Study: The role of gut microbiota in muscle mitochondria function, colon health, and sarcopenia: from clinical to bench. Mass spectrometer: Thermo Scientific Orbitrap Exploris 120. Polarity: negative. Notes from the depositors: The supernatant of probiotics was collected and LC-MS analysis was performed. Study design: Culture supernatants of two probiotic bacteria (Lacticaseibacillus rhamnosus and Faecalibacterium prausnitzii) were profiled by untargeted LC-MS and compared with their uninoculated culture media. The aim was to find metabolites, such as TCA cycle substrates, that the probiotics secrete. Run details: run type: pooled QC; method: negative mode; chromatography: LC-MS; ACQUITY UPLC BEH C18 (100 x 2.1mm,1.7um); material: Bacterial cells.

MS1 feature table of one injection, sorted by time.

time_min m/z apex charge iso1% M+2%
2.89 429.0 7.3e5 - - -
2.89 566.3 7.1e5 - - -
2.89 323.1 5.5e5 - - -
2.89 602.3 5.0e5 1 56 -
2.89 526.3 4.2e5 - - -
2.89 287.1 3.1e5 - - -
2.89 313.2 2.7e5 - - -
2.89 542.3 1.8e5 - - -
2.90 501.3 3.7e5 - - -
2.90 463.2 2.1e5 - - -
2.91 527.2 1.4e6 - - -
2.91 172.1 8.3e5 - - -
2.91 556.3 6.0e5 - - -
2.91 381.1 4.9e5 - - -
2.91 344.1 1.3e5 - - -
2.92 447.2 2.2e6 - - -
2.92 201.1 2.2e6 1 8 -
2.92 302.1 2.0e6 - - -
2.92 370.2 1.8e6 1 26 -
2.92 409.2 1.7e6 - - -
2.92 413.2 1.6e6 - - -
2.92 478.2 1.5e6 - - -
2.92 391.1 1.4e6 - - -
2.92 349.2 8.9e5 - - -
2.92 341.1 8.9e5 - - -
2.92 454.2 8.8e5 - - -
2.92 512.3 7.4e5 - - -
2.92 466.2 5.9e5 - - -
2.92 480.2 5.3e5 - - -
2.92 477.1 5.1e5 - - -
2.92 415.1 4.7e5 - - -
2.92 243.1 4.6e5 - - -
2.92 428.3 4.3e5 - - -
2.92 712.4 4.1e5 - - -
2.92 192.0 3.6e5 - - -
2.92 583.3 3.5e5 - - -
2.92 963.6 2.9e5 - - -
2.93 253.1 2.4e6 - - -
2.93 181.1 2.4e6 - - -
2.93 273.1 1.9e6 - - -
2.93 359.2 1.6e6 - - -
2.93 407.2 1.5e6 - - -
2.93 448.2 1.3e6 - - -
2.93 645.3 6.6e5 - - -
2.93 281.1 5.0e5 - - -
2.93 242.1 4.6e5 - - -
2.93 197.1 4.6e5 - - -
2.93 461.2 1.9e5 - - -
2.94 373.2 1.6e6 - - -
2.94 322.1 1.4e6 - - -
2.94 218.1 1.3e6 - - -
2.94 278.1 1.2e6 - - -
2.94 240.1 1.2e6 - - -
2.94 316.1 8.6e5 - - -
2.94 229.1 8.3e5 - - -
2.94 585.3 8.1e5 1 49 -
2.94 471.2 7.1e5 - - -
2.94 230.1 6.6e5 - - -
2.94 344.1 6.3e5 - - -
2.94 256.1 5.5e5 - - -
2.94 517.3 5.2e5 - - -
2.94 321.1 4.7e5 - - -
2.94 333.1 4.1e5 - - -
2.94 286.1 3.6e5 - - -
2.95 85.0 2.5e6 - - -
2.95 222.1 2.4e6 - - -
2.95 308.1 1.4e6 1 24 -
2.95 647.3 1.3e6 - - -
2.95 95.0 1.2e6 - - -
2.95 547.2 1.1e6 1 32 -
2.95 83.0 9.0e5 - - -
2.95 492.3 7.9e5 - - -
2.95 73.0 7.8e5 - - -
2.95 348.1 7.8e5 - - -
2.95 185.1 7.6e5 - - -
2.95 196.1 6.5e5 - - -
2.95 324.1 4.7e5 - - -
2.95 311.2 3.7e5 - - -
2.95 673.4 3.1e5 - - -
2.97 674.4 2.4e6 - - -
2.97 433.2 2.0e6 1 40 -
2.97 375.2 1.8e6 - - -
2.97 359.2 1.4e6 - - -
2.97 147.1 1.1e6 - - -
2.97 464.2 1.0e6 - - -
2.97 340.1 9.7e5 - - -
2.97 118.1 8.1e5 - - -
2.97 198.1 5.5e5 - - -
2.97 653.4 5.2e5 - - -
2.97 525.3 4.8e5 - - -
2.97 503.3 4.4e5 - - -
2.97 617.3 2.5e5 - - -
2.98 338.2 1.3e6 - - -
2.98 326.0 1.2e6 - - -
2.98 271.1 6.5e5 - - -
2.98 191.0 5.9e5 - - -
2.98 510.3 4.0e5 - - -
2.98 584.2 3.7e5 - - -
2.99 403.2 2.4e6 - - -
2.99 262.1 1.6e6 - - -
2.99 402.2 1.1e6 - - -
2.99 569.3 9.2e5 - - -
2.99 494.2 8.2e5 - - -
2.99 539.2 6.6e5 - - -
3.00 474.2 2.1e6 - - -
3.00 564.3 1.7e6 - - -
3.00 388.2 1.3e6 - - -
3.00 488.2 1.0e6 - - -
3.00 690.3 6.9e5 - - -
3.00 563.3 5.7e5 - - -
3.00 447.2 4.5e5 - - -
3.00 249.1 3.1e5 - - -
3.01 630.3 2.3e6 1 34 -
3.01 345.2 2.2e6 - - -
3.01 751.4 1.3e6 - - -
3.01 415.2 1.3e6 - - -
3.01 595.3 1.1e6 - - -
3.01 511.3 8.8e5 - - -
3.01 514.2 7.5e5 - - -
3.01 336.1 7.1e5 - - -
3.01 248.1 6.6e5 - - -
3.01 544.3 5.7e5 - - -
3.01 98.0 4.7e5 - - -
3.01 541.3 3.9e5 - - -
3.01 559.3 3.8e5 - - -
3.01 491.2 3.8e5 - - -
3.02 582.3 2.5e6 - - -
3.02 285.1 1.4e6 - - -
3.02 247.1 1.4e6 - - -
3.02 332.1 8.0e5 - - -
3.02 555.3 5.1e5 - - -
3.02 165.1 4.9e5 - - -
3.02 505.2 2.6e5 - - -
3.03 551.3 2.3e6 1 30 -
3.03 202.1 1.5e6 - - -
3.03 301.2 1.5e6 - - -
3.03 389.2 1.2e6 - - -
3.03 496.2 9.2e5 - - -
3.03 272.1 8.0e5 - - -
3.03 407.2 7.9e5 - - -
3.03 162.0 6.0e5 - - -
3.03 371.2 5.4e5 - - -
3.03 625.4 4.9e5 - - -
3.03 849.5 3.8e5 - - -
3.04 257.1 1.9e6 - - -
3.04 501.3 9.3e5 - - -
3.04 633.3 8.4e5 - - -
3.04 413.2 6.2e5 - - -
3.05 279.1 7.3e5 - - -
3.05 283.2 5.5e5 - - -
3.06 237.1 6.1e5 - - -
3.06 91.0 5.3e5 - - -
3.06 171.1 4.7e5 - - -
3.08 278.0 2.1e6 - - -
3.08 337.1 8.4e5 - - -
3.08 206.1 5.6e5 - - -
3.08 435.0 4.8e5 - - -
3.08 277.0 4.6e5 - - -
3.08 520.0 3.2e5 - - -
3.09 185.1 1.5e6 - - -
3.09 453.2 1.3e6 1 29 -
3.09 548.2 2.4e5 - - -
3.09 216.0 2.1e5 - - -
3.10 574.3 2.4e6 1 29 -
3.10 612.3 1.6e6 1 27 -
3.10 271.1 1.5e6 - - -
3.10 228.1 1.5e6 - - -
3.10 255.2 6.1e5 - - -
3.10 942.8 4.3e5 - - -
3.10 884.8 2.7e5 - - -
3.10 980.7 2.4e5 - - -
3.10 504.3 2.3e5 - - -
3.10 710.3 1.7e5 - - -
3.10 398.2 1.5e5 - - -
3.10 1080.7 1.4e5 - - -
3.10 192.0 1.3e5 - - -
3.10 325.1 1.2e5 - - -
3.10 1082.6 1.2e5 - - -
3.11 744.9 2.5e6 1 19 -
3.11 603.9 1.9e6 1 16 -
3.11 746.9 1.5e6 1 17 21
3.11 701.9 1.4e6 - - -
3.11 842.8 1.3e6 1 23 -
3.11 844.8 7.0e5 1 28 30
3.11 140.0 6.7e5 - - -
3.11 799.9 6.7e5 - - -
3.11 703.9 6.7e5 - - -
3.11 686.8 6.0e5 - - -
3.11 605.9 6.0e5 1 25 -
3.11 454.9 5.1e5 - - -
3.11 940.8 4.8e5 - - -
3.11 836.4 4.4e5 - - -
3.11 897.9 4.3e5 - - -
3.11 784.8 4.2e5 - - -
3.11 588.8 3.9e5 - - -
3.11 410.9 3.3e5 - - -
3.11 335.9 3.2e5 - - -
3.11 882.8 3.1e5 - - -
3.11 786.8 3.0e5 - - -
3.11 688.8 2.9e5 - - -
3.11 433.9 2.7e5 - - -
3.11 111.0 2.5e5 - - -
3.11 1038.8 2.2e5 - - -
3.11 590.8 2.1e5 - - -
3.11 589.2 1.9e5 - - -
3.11 339.0 1.8e5 - - -
3.11 982.7 1.7e5 - - -
3.11 480.9 1.6e5 - - -
3.11 436.9 1.5e5 - - -
3.11 1040.8 1.5e5 - - -
3.11 629.9 1.4e5 1 45 -
3.11 481.1 1.3e5 - - -
3.11 675.4 1.2e5 - - -
3.11 813.4 1.2e5 - - -
3.12 491.2 5.1e5 - - -
3.12 464.0 1.6e5 - - -
3.12 312.9 1.3e5 - - -
3.13 311.0 5.8e5 - - -
3.13 184.1 3.4e5 - - -
3.13 426.2 2.1e5 - - -
3.13 338.2 2.0e5 - - -
3.15 412.2 1.9e6 1 18 -
3.15 274.1 1.2e6 1 29 -
3.15 315.2 1.1e6 - - -
3.15 594.3 9.5e5 - - -
3.15 354.2 6.0e5 - - -
3.15 284.2 5.3e5 - - -
3.15 390.1 4.0e5 - - -
3.15 237.0 3.8e5 - - -
3.15 787.3 3.7e5 1 50 -
3.15 355.2 3.5e5 - - -
3.15 475.2 3.4e5 - - -
3.15 297.1 3.4e5 - - -
3.15 283.1 3.1e5 - - -
3.15 364.2 2.7e5 - - -
3.15 471.3 2.5e5 - - -
3.15 335.0 2.4e5 - - -
3.15 294.1 2.2e5 - - -
3.15 538.3 1.9e5 - - -
3.15 268.1 1.5e5 - - -
3.15 224.2 1.3e5 - - -
3.15 392.9 9.7e4 - - -
3.15 373.0 8.6e4 - - -
3.15 1160.6 7.6e4 - - -
3.16 299.1 1.9e6 - - -
3.16 349.2 1.6e6 1 15 -
3.16 145.1 1.1e6 - - -
3.16 580.3 7.3e5 1 24 -
3.16 633.3 6.6e5 1 30 -
3.16 331.2 6.5e5 - - -
3.16 469.2 6.1e5 - - -
3.16 207.1 5.9e5 - - -
3.16 435.2 5.6e5 - - -
3.16 269.1 5.0e5 - - -
3.16 369.2 4.7e5 - - -
3.16 584.3 4.5e5 1 28 -
3.16 217.0 4.5e5 - - -
3.16 393.2 4.2e5 - - -
3.16 487.3 3.4e5 - - -
3.16 277.0 3.4e5 - - -
3.16 338.2 3.3e5 - - -
3.16 172.1 2.9e5 - - -
3.16 610.3 2.6e5 - - -
3.16 447.2 2.5e5 - - -
3.16 374.2 2.4e5 - - -
3.16 320.2 2.3e5 - - -
3.16 260.1 2.2e5 - - -
3.16 359.7 1.5e5 - - -
3.16 169.1 8.7e4 - - -
3.16 168.1 8.3e4 - - -
3.16 579.8 7.6e4 - - -
3.16 537.3 7.5e4 - - -
3.18 241.1 2.3e6 - - -
3.18 426.2 2.1e6 1 20 -
3.18 206.1 1.3e5 - - -
3.18 468.3 8.5e4 - - -
3.19 343.2 2.0e6 - - -
3.19 214.1 1.4e6 - - -
3.19 202.1 1.2e6 - - -
3.19 113.0 8.6e5 - - -
3.19 105.0 8.6e5 - - -
3.19 196.1 7.6e5 - - -
3.19 133.1 7.1e5 - - -
3.19 378.2 6.2e5 - - -
3.19 287.1 3.1e5 - - -
3.19 544.2 2.6e5 - - -
3.19 770.3 2.6e5 - - -
3.19 318.1 1.9e5 - - -
3.19 812.4 1.8e5 - - -
3.19 100.0 1.5e5 - - -
3.19 170.1 1.0e5 - - -
3.20 561.3 1.7e6 1 9 -
3.20 258.1 1.6e6 1 15 -
3.20 291.1 1.1e6 - - -
3.20 255.2 5.7e5 - - -
3.20 74.7 2.1e5 - - -
3.20 154.1 7.4e4 - - -
3.21 301.1 2.5e6 1 12 -
3.21 300.1 1.4e6 - - -
3.21 182.1 1.0e6 - - -
3.21 462.2 4.6e5 - - -
3.21 198.1 2.0e5 - - -
3.22 252.1 2.3e6 - - -
3.22 292.1 2.1e6 1 16 -
3.22 379.2 1.9e6 1 14 6
3.22 274.1 1.7e6 - - -
3.22 396.1 1.5e6 1 16 -
3.22 163.1 1.4e6 - - -
3.22 188.1 1.3e6 - - -
3.22 193.1 1.2e6 - - -
3.22 256.1 1.1e6 - - -
3.22 363.1 1.0e6 1 13 -
3.22 463.2 9.4e5 - - -
3.22 228.1 9.2e5 - - -
3.22 290.1 8.9e5 - - -
3.22 329.1 7.4e5 - - -
3.22 233.0 6.0e5 - - -
3.22 420.2 5.5e5 1 20 -
3.22 1122.6 4.5e5 1 70 -
3.22 1077.6 4.5e5 1 61 -
3.22 242.0 4.3e5 - - -
3.22 339.1 4.2e5 - - -
3.22 306.1 4.0e5 - - -
3.22 102.1 4.0e5 - - -
3.22 601.3 3.6e5 1 46 -
3.22 538.3 3.5e5 - - -
3.22 375.2 3.1e5 - - -
3.22 453.2 2.8e5 - - -
3.22 273.1 2.7e5 - - -
3.22 392.2 2.5e5 - - -
3.22 298.1 2.1e5 - - -
3.22 538.8 1.7e5 - - -
3.23 428.2 1.9e6 - - -
3.23 576.3 1.9e6 1 28 -
3.23 173.1 1.9e6 1 13 -
3.23 145.1 1.8e6 - - -
3.23 327.1 1.7e6 - - -
3.23 372.2 1.6e6 1 19 -
3.23 328.2 1.2e6 - - -
3.23 303.1 9.1e5 - - -
3.23 494.2 7.8e5 - - -
3.23 357.3 6.4e5 - - -
3.23 573.3 6.0e5 - - -
3.23 155.0 5.8e5 - - -
3.23 502.2 5.5e5 - - -
3.23 324.2 5.5e5 - - -
3.23 371.2 5.0e5 - - -
3.23 503.2 4.8e5 - - -
3.23 450.2 4.4e5 - - -
3.23 335.1 4.3e5 - - -
3.23 118.1 4.3e5 - - -
3.23 482.2 3.9e5 - - -
3.23 286.1 3.9e5 - - -
3.23 235.1 3.7e5 - - -
3.23 413.2 3.6e5 - - -
3.23 469.2 3.5e5 - - -
3.23 582.3 3.4e5 - - -
3.23 596.3 3.1e5 - - -
3.23 361.2 2.6e5 - - -
3.23 643.3 2.4e5 - - -
3.23 655.3 2.3e5 - - -
3.23 560.2 2.1e5 - - -
3.23 402.2 2.0e5 - - -
3.23 467.2 1.8e5 - - -
3.23 232.1 1.8e5 - - -
3.23 83.3 1.6e5 - - -
3.23 405.2 1.4e5 - - -
3.23 598.3 1.4e5 - - -
3.23 411.2 1.3e5 - - -
3.23 530.3 1.1e5 - - -
3.23 488.2 8.1e4 - - -
3.24 165.0 1.6e6 - - -
3.24 275.1 1.5e6 - - -
3.24 299.0 4.2e5 - - -
3.24 283.3 3.5e5 - - -
3.24 227.1 1.8e5 - - -
3.24 204.1 1.6e5 - - -
3.24 528.3 1.3e5 - - -
3.24 322.1 1.3e5 - - -
3.24 110.0 7.3e4 - - -
3.25 476.2 1.1e6 1 22 9
3.25 519.2 4.6e5 - - -
3.25 330.1 4.2e5 - - -
3.25 247.1 2.3e5 - - -
3.25 218.1 2.3e5 - - -
3.25 376.2 2.2e5 - - -
3.25 281.2 1.9e5 - - -
3.25 308.1 1.3e5 - - -
3.25 122.0 9.5e4 - - -
3.26 276.1 8.1e5 - - -
3.26 540.3 7.5e5 1 33 -
3.26 209.1 6.3e5 - - -
3.26 359.2 5.6e5 - - -
3.26 399.2 3.8e5 1 37 -
3.26 337.1 3.2e5 - - -
3.26 243.1 2.6e5 - - -
3.26 449.7 2.5e5 - - -
3.26 347.1 2.1e5 - - -
3.26 382.0 2.1e5 - - -
3.26 486.2 2.0e5 - - -
